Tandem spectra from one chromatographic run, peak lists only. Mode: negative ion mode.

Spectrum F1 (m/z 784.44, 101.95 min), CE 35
peaks = {
    439.3799: 2.92,
    453.2603: 2.71,
    454.2814: 100.00,
    747.9980: 2.55,
    748.6617: 17.19
}

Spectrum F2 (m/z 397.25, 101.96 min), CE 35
peaks = {
    267.2041: 2.89,
    269.2482: 2.21,
    313.2896: 3.09,
    325.3461: 85.50,
    335.2483: 8.49,
    339.1616: 24.78,
    343.3066: 100.00,
    351.3742: 8.84,
    353.0500: 7.72,
    354.2880: 3.29,
    355.3275: 3.05,
    361.2647: 5.65,
    377.4028: 2.03,
    379.3702: 15.06,
    380.1991: 3.10
}

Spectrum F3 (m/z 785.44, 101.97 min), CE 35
peaks = {
    439.4009: 2.49,
    454.2251: 100.00,
    455.2504: 39.75,
    731.7330: 2.05,
    748.5013: 7.52,
    749.6018: 13.94
}

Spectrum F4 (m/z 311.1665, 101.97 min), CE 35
peaks = {
    169.9606: 4.61,
    182.9793: 100.00,
    184.0170: 15.06,
    196.9508: 12.32,
    198.0068: 4.89,
    225.1440: 2.87,
    239.1565: 4.26,
    247.3011: 8.91,
    249.2410: 3.75,
    253.2539: 2.62,
    267.3121: 4.57,
    293.2485: 7.48
}

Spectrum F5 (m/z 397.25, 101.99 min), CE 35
peaks = {
    269.1719: 3.80,
    293.1429: 2.77,
    313.2579: 4.21,
    325.3162: 80.03,
    339.4048: 28.03,
    343.3857: 100.00,
    351.3748: 10.14,
    353.3589: 24.48,
    359.2544: 5.33,
    361.2195: 6.26,
    377.2852: 2.75,
    379.1093: 39.04,
    379.7325: 8.46
}

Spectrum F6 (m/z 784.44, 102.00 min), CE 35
peaks = {
    439.2822: 8.00,
    454.2143: 100.00,
    747.7256: 2.00,
    748.6284: 15.12
}

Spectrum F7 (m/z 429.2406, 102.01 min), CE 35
peaks = {
    162.0585: 5.82,
    162.8728: 4.64,
    206.1709: 3.80,
    211.1110: 4.10,
    279.1731: 7.49,
    323.1766: 8.23,
    339.2360: 100.00,
    341.2599: 80.57,
    343.3937: 14.42,
    345.3427: 9.56,
    355.3311: 10.51,
    357.4075: 22.62,
    369.3629: 7.24,
    385.0051: 5.06,
    393.3607: 6.25,
    410.3468: 5.69,
    411.2875: 59.77,
    413.4627: 4.48
}

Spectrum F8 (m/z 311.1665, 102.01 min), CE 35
peaks = {
    182.9624: 100.00,
    184.0287: 16.16,
    197.0522: 12.13,
    198.0757: 6.67,
    210.9517: 2.20,
    225.2449: 3.48,
    226.1956: 2.01,
    239.1027: 6.52,
    247.2618: 5.14,
    267.2791: 7.28,
    293.2791: 10.85
}

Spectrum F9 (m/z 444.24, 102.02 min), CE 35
peaks = {
    179.0983: 23.50,
    259.2657: 9.52,
    292.0274: 8.36,
    295.3098: 17.22,
    339.1935: 9.48,
    353.3129: 26.00,
    354.3968: 24.94,
    377.9573: 8.08,
    387.3069: 100.00,
    389.3634: 19.37,
    398.1861: 12.96,
    399.2258: 25.85,
    400.4120: 13.28,
    407.3797: 24.55,
    408.4275: 44.07,
    425.4449: 38.57,
    426.3595: 8.86,
    427.7499: 9.83
}

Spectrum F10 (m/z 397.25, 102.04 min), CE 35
peaks = {
    309.2703: 2.67,
    317.2876: 9.06,
    325.3977: 56.05,
    327.1933: 2.14,
    333.1226: 4.51,
    334.2627: 2.41,
    337.2294: 2.39,
    338.9120: 5.51,
    343.3195: 100.00,
    351.4019: 7.63,
    353.2766: 9.67,
    379.2046: 17.83
}

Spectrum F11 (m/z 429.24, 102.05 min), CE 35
peaks = {
    178.8530: 12.36,
    263.2666: 4.08,
    325.3088: 5.29,
    337.2296: 3.88,
    339.2270: 60.74,
    341.3499: 100.00,
    343.3168: 7.23,
    355.1258: 6.04,
    357.3102: 5.78,
    367.4110: 4.41,
    369.4003: 8.03,
    375.1461: 9.17,
    384.9684: 17.46,
    393.2165: 9.92,
    401.4825: 10.41,
    410.6977: 28.39,
    411.4817: 42.90,
    412.9731: 5.70
}

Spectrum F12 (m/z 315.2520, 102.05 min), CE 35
peaks = {
    253.3134: 100.00,
    255.3066: 3.33,
    297.2646: 81.88
}

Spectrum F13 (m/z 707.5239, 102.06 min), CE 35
peaks = {
    299.2413: 100.00,
    535.3615: 3.89,
    585.6910: 9.61,
    634.9664: 4.79,
    644.8495: 4.34,
    646.1503: 4.79,
    647.7734: 6.45,
    648.8336: 18.99,
    651.2648: 10.60,
    653.5674: 38.31,
    661.0473: 9.41,
    661.9680: 6.04,
    663.4799: 8.72,
    670.7679: 9.69,
    671.4020: 17.58,
    676.9308: 4.12,
    688.9451: 19.82,
    689.8378: 25.51
}

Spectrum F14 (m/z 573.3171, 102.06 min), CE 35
peaks = {
    519.5171: 100.00,
    555.5162: 3.17
}

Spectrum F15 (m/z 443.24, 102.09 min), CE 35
peaks = {
    169.0052: 10.22,
    259.2533: 9.86,
    269.1787: 9.86,
    313.1251: 10.31,
    335.2884: 39.48,
    337.2741: 37.18,
    352.0266: 9.32,
    353.2475: 71.97,
    355.4132: 11.69,
    382.3890: 7.81,
    387.3913: 100.00,
    388.6554: 32.01,
    389.4052: 23.46,
    390.3849: 11.07,
    397.1846: 7.93,
    398.4666: 8.31,
    407.2724: 42.19,
    415.3610: 15.12
}

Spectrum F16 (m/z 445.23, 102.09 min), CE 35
peaks = {
    253.2943: 32.18,
    256.9046: 32.20,
    259.2757: 22.83,
    277.2577: 23.43,
    337.2527: 41.14,
    353.2299: 100.00,
    355.1714: 38.45,
    371.3221: 47.36,
    381.1907: 47.80,
    383.3852: 23.25,
    388.4251: 82.42,
    389.2021: 42.75,
    398.2847: 26.10,
    400.2829: 27.44,
    401.2828: 54.79,
    409.3222: 47.24,
    426.4624: 69.82,
    427.4342: 98.24
}

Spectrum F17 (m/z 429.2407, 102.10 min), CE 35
peaks = {
    179.0540: 8.29,
    197.2296: 5.48,
    322.9911: 5.46,
    325.3153: 11.64,
    327.0205: 6.82,
    339.3239: 87.01,
    341.3481: 100.00,
    343.4063: 10.19,
    354.6737: 7.29,
    357.3569: 18.10,
    367.3806: 13.39,
    370.6949: 5.55,
    371.4010: 5.76,
    375.1338: 9.43,
    385.0737: 13.85,
    391.2888: 10.38,
    411.1819: 63.53,
    414.3889: 5.15
}

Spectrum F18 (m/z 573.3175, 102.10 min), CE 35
peaks = {
    519.4736: 100.00,
    551.2390: 2.35,
    555.5034: 3.90
}

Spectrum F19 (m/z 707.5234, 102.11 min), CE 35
peaks = {
    239.0518: 8.98,
    239.9201: 13.61,
    377.3472: 10.14,
    407.2485: 16.13,
    535.3444: 10.01,
    618.3887: 8.92,
    620.8061: 7.89,
    639.5601: 8.52,
    644.9370: 8.73,
    645.7167: 7.90,
    653.3820: 100.00,
    661.2249: 20.64,
    663.0532: 9.55,
    663.6586: 24.66,
    670.5197: 17.90,
    671.2875: 14.31,
    688.8172: 52.88,
    689.8405: 41.24
}

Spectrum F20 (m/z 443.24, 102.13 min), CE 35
peaks = {
    151.0247: 11.31,
    183.1311: 8.71,
    213.2026: 9.34,
    237.2468: 11.42,
    277.2672: 8.40,
    295.0807: 9.84,
    317.2599: 8.91,
    321.2841: 8.69,
    337.3665: 16.61,
    339.3474: 15.20,
    351.0922: 8.45,
    353.3403: 100.00,
    355.4173: 14.93,
    381.4362: 10.10,
    387.3500: 99.80,
    399.3969: 14.11,
    407.3833: 88.18,
    425.3656: 48.63
}

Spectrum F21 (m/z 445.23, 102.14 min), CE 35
peaks = {
    275.1887: 19.82,
    297.2797: 28.27,
    342.9997: 13.95,
    347.3611: 32.54,
    353.4116: 100.00,
    381.1220: 96.09,
    385.4358: 16.81,
    387.3316: 31.42,
    388.4629: 35.77,
    389.4653: 68.55,
    390.2384: 30.74,
    398.7686: 24.05,
    401.0010: 43.26,
    407.4406: 38.33,
    409.1687: 71.44,
    417.2627: 17.09,
    426.3765: 50.68,
    427.2965: 46.88
}

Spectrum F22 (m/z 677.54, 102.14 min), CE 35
peaks = {
    231.0757: 10.78,
    367.0622: 10.33,
    387.2845: 9.29,
    458.1390: 5.98,
    488.7260: 5.85,
    593.1559: 8.18,
    605.1116: 5.25,
    609.6328: 11.25,
    613.2279: 41.72,
    615.7945: 35.79,
    616.5724: 7.57,
    631.5074: 11.51,
    633.3538: 19.24,
    634.0320: 8.40,
    641.5808: 33.25,
    645.3325: 9.03,
    659.4350: 100.00,
    660.1921: 4.72
}

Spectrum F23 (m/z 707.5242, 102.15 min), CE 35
peaks = {
    299.2570: 100.00,
    416.8951: 2.79,
    462.4421: 2.60,
    489.6525: 3.57,
    517.3690: 3.26,
    626.4525: 2.95,
    633.7987: 3.86,
    644.8602: 4.14,
    645.8830: 3.37,
    647.1942: 4.89,
    651.4932: 5.56,
    653.3630: 24.51,
    653.9765: 7.54,
    661.4717: 3.33,
    662.7983: 4.32,
    671.1920: 6.62,
    688.8564: 20.32,
    689.7823: 20.73
}

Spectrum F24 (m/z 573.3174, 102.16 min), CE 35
peaks = {
    519.5417: 100.00,
    555.4339: 2.35
}

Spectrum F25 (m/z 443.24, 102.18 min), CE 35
peaks = {
    169.1646: 8.62,
    171.1319: 7.69,
    178.9102: 11.02,
    277.1806: 24.21,
    297.3360: 14.54,
    335.2795: 31.13,
    337.3946: 34.67,
    339.1769: 11.19,
    352.4103: 13.24,
    353.2769: 100.00,
    355.2353: 8.11,
    389.4177: 13.13,
    396.2737: 7.61,
    398.4082: 16.39,
    399.6516: 12.20,
    407.4371: 59.57,
    415.2926: 7.76,
    425.2865: 48.02
}

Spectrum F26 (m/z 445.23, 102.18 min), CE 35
peaks = {
    152.0659: 31.03,
    311.0864: 25.76,
    329.3643: 24.87,
    337.2602: 31.25,
    343.3445: 34.11,
    370.9736: 33.01,
    381.1303: 85.94,
    386.2045: 31.25,
    389.4247: 100.00,
    390.2952: 42.68,
    391.2649: 46.92,
    400.1568: 66.11,
    401.4475: 79.83,
    403.3952: 29.47,
    407.4263: 64.11,
    408.4034: 48.78,
    409.4082: 54.54,
    427.4615: 54.44
}

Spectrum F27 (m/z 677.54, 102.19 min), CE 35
peaks = {
    269.2848: 25.95,
    292.3041: 26.51,
    335.3760: 15.66,
    529.5069: 18.60,
    549.8109: 27.29,
    593.1707: 17.52,
    613.0261: 16.24,
    614.3503: 22.46,
    615.7733: 62.30,
    621.7585: 13.89,
    623.4833: 61.04,
    631.4281: 17.91,
    632.8668: 40.01,
    633.8172: 29.57,
    641.4119: 14.23,
    658.4102: 17.86,
    659.2469: 45.80,
    659.9507: 100.00
}

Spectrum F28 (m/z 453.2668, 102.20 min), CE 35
peaks = {
    200.8442: 3.68,
    407.3334: 97.95,
    408.4115: 100.00,
    435.2023: 7.16,
    436.1257: 4.49
}

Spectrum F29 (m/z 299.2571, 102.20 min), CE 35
peaks = {
    112.0398: 2.59,
    158.9120: 6.10,
    171.1361: 6.35,
    186.1626: 8.11,
    197.1541: 21.37,
    200.1861: 29.83,
    228.2556: 18.42,
    240.2776: 4.38,
    254.2375: 100.00,
    255.1208: 12.52,
    260.0654: 4.74,
    264.2791: 6.80,
    271.8796: 3.41,
    281.1968: 50.88,
    282.2292: 41.92,
    284.1093: 11.49
}

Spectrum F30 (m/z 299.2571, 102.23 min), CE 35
peaks = {
    129.0164: 7.49,
    186.0596: 12.63,
    187.0063: 26.00,
    208.1710: 7.10,
    222.1425: 19.15,
    228.0585: 10.42,
    238.0209: 14.42,
    239.2606: 19.80,
    240.2626: 33.11,
    255.3194: 11.78,
    256.1417: 34.18,
    257.2314: 7.90,
    262.0119: 6.04,
    263.2338: 42.11,
    281.3159: 26.64,
    282.2443: 100.00,
    283.1354: 9.64,
    284.3070: 29.30
}

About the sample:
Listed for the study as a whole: food metagenome, blank sample
Instrument: LTQ-FT (Thermo Fisher Scientific)
This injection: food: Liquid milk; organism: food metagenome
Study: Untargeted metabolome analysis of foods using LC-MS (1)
